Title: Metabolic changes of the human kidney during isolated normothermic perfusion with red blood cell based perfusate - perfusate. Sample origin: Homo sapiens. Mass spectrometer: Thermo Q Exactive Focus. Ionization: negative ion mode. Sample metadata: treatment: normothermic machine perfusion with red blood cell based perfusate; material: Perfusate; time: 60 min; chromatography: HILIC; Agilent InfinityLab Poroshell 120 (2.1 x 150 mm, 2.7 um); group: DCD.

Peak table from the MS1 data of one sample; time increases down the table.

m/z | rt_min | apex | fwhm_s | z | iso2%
119.000 | 17.83 | 5.4e4 | 5 | - | -
118.999 | 17.85 | 4.2e4 | 2 | - | -
125.900 | 17.87 | 3.2e4 | 8 | - | -
92.034 | 17.88 | 2.6e5 | 118 | - | -
174.894 | 17.89 | 1.3e5 | 2 | - | -
175.006 | 17.90 | 3.5e4 | 7 | - | -
174.909 | 17.90 | 2.9e4 | 2 | - | -
175.018 | 17.92 | 1.3e5 | 2 | - | -
119.070 | 17.92 | 5.2e4 | 3 | - | -
140.986 | 17.92 | 9.5e4 | 27 | - | -
130.060 | 17.93 | 3.2e4 | 7 | - | -
174.895 | 17.94 | 1.4e5 | 10 | - | -
119.000 | 17.94 | 5.1e4 | 3 | - | -
78.958 | 17.96 | 1.6e5 | 4 | - | -
118.999 | 17.96 | 4.5e4 | 5 | - | -
159.077 | 17.97 | 3.3e4 | 2 | - | -
245.015 | 17.99 | 1.1e5 | 300 | - | -
174.893 | 18.01 | 1.0e5 | 3 | - | -
175.005 | 18.01 | 3.3e4 | 5 | - | -
175.018 | 18.01 | 1.3e5 | 7 | - | -
175.020 | 18.03 | 1.2e5 | 4 | - | -
228.009 | 18.03 | 3.0e4 | 7 | - | -
119.070 | 18.04 | 4.5e4 | 4 | - | -
445.034 | 18.05 | 3.3e4 | 13 | - | -
119.000 | 18.06 | 5.0e4 | 4 | - | -
122.025 | 18.07 | 3.8e4 | 216 | - | -
180.900 | 18.07 | 8.9e4 | 339 | - | -
162.982 | 18.07 | 7.6e4 | 600 | - | -
124.040 | 18.07 | 6.7e4 | 146 | - | -
78.958 | 18.09 | 1.4e5 | 6 | - | -
119.001 | 18.09 | 4.8e4 | 2 | - | -
175.017 | 18.10 | 1.2e5 | 3 | - | -
119.069 | 18.10 | 5.3e4 | 14 | - | -
465.040 | 18.12 | 3.0e4 | 9 | - | -
78.959 | 18.12 | 9.1e4 | 2 | - | -
173.072 | 18.12 | 6.5e4 | 339 | - | -
125.900 | 18.13 | 3.8e4 | 15 | - | -
78.958 | 18.14 | 1.3e5 | 15 | - | -
119.000 | 18.14 | 5.2e4 | 15 | - | -
174.894 | 18.15 | 1.3e5 | 5 | - | -
115.040 | 18.15 | 1.3e5 | 322 | - | -
175.020 | 18.18 | 1.1e5 | 4 | - | -
174.895 | 18.18 | 1.2e5 | 21 | - | -
360.958 | 18.21 | 7.8e4 | 243 | - | -
174.900 | 18.24 | 4.3e4 | 25 | - | -
175.020 | 18.27 | 9.6e4 | 4 | - | -
78.959 | 18.28 | 1.1e5 | 7 | - | -
95.980 | 18.29 | 1.5e5 | 299 | - | -
78.958 | 18.31 | 1.3e5 | 16 | - | -
76.970 | 18.31 | 7.0e4 | 24 | - | -
76.970 | 18.33 | 6.7e4 | 4 | - | -
111.009 | 18.34 | 6.5e4 | 63 | - | -
125.900 | 18.38 | 3.0e4 | 7 | - | -
175.020 | 18.39 | 1.0e5 | 2 | - | -
119.001 | 18.40 | 5.5e4 | 22 | - | -
175.017 | 18.42 | 1.0e5 | 3 | - | -
229.002 | 18.42 | 8.6e4 | 248 | - | -
76.970 | 18.45 | 7.6e4 | 11 | - | -
174.893 | 18.46 | 7.6e4 | 2 | - | -
228.009 | 18.46 | 3.0e4 | 25 | - | -
118.999 | 18.47 | 4.8e4 | 17 | - | -
96.977 | 18.48 | 9.9e4 | 69 | - | -
434.833 | 18.48 | 3.8e4 | 59 | - | -
342.947 | 18.50 | 4.2e4 | 66 | - | -
125.900 | 18.50 | 3.5e4 | 6 | - | -
175.018 | 18.51 | 9.8e4 | 3 | - | -
174.892 | 18.51 | 5.9e4 | 3 | - | -
156.012 | 18.52 | 6.1e4 | 459 | - | -
150.002 | 18.52 | 2.9e4 | 198 | - | -
136.991 | 18.53 | 6.9e4 | 213 | - | -
412.826 | 18.53 | 4.2e4 | 39 | - | -
125.900 | 18.53 | 3.5e4 | 3 | - | -
276.880 | 18.53 | 8.5e4 | 239 | - | -
334.848 | 18.54 | 2.0e5 | 71 | - | -
353.859 | 18.54 | 6.1e4 | 37 | - | -
384.904 | 18.54 | 2.9e4 | 48 | - | -
78.958 | 18.55 | 1.0e5 | 32 | - | -
119.069 | 18.55 | 5.6e4 | 5 | - | -
420.925 | 18.55 | 3.1e4 | 65 | - | -
125.900 | 18.57 | 3.4e4 | 6 | - | -
348.104 | 18.62 | 1.2e5 | 342 | - | -
368.944 | 18.62 | 7.3e4 | 52 | - | -
78.959 | 18.62 | 6.7e4 | 24 | - | -
76.970 | 18.63 | 7.7e4 | 3 | - | -
335.848 | 18.63 | 4.1e4 | 36 | - | -
174.896 | 18.65 | 7.4e4 | 15 | - | -
125.900 | 18.67 | 3.3e4 | 4 | - | -
216.912 | 18.69 | 3.0e4 | 32 | - | -
76.970 | 18.70 | 8.2e4 | 8 | - | -
125.900 | 18.71 | 3.7e4 | 9 | - | -
140.986 | 18.74 | 9.8e4 | 108 | - | -
408.888 | 18.75 | 9.8e4 | 49 | - | -
390.878 | 18.75 | 7.3e4 | 39 | - | -
288.082 | 18.75 | 6.5e4 | 38 | - | -
313.900 | 18.75 | 4.4e4 | 43 | - | -
348.921 | 18.75 | 3.3e4 | 31 | - | -
294.993 | 18.75 | 1.1e5 | 53 | - | -
236.920 | 18.75 | 8.6e4 | 50 | - | -
430.837 | 18.76 | 6.5e4 | 28 | - | -
202.035 | 18.76 | 4.4e4 | 74 | - | -
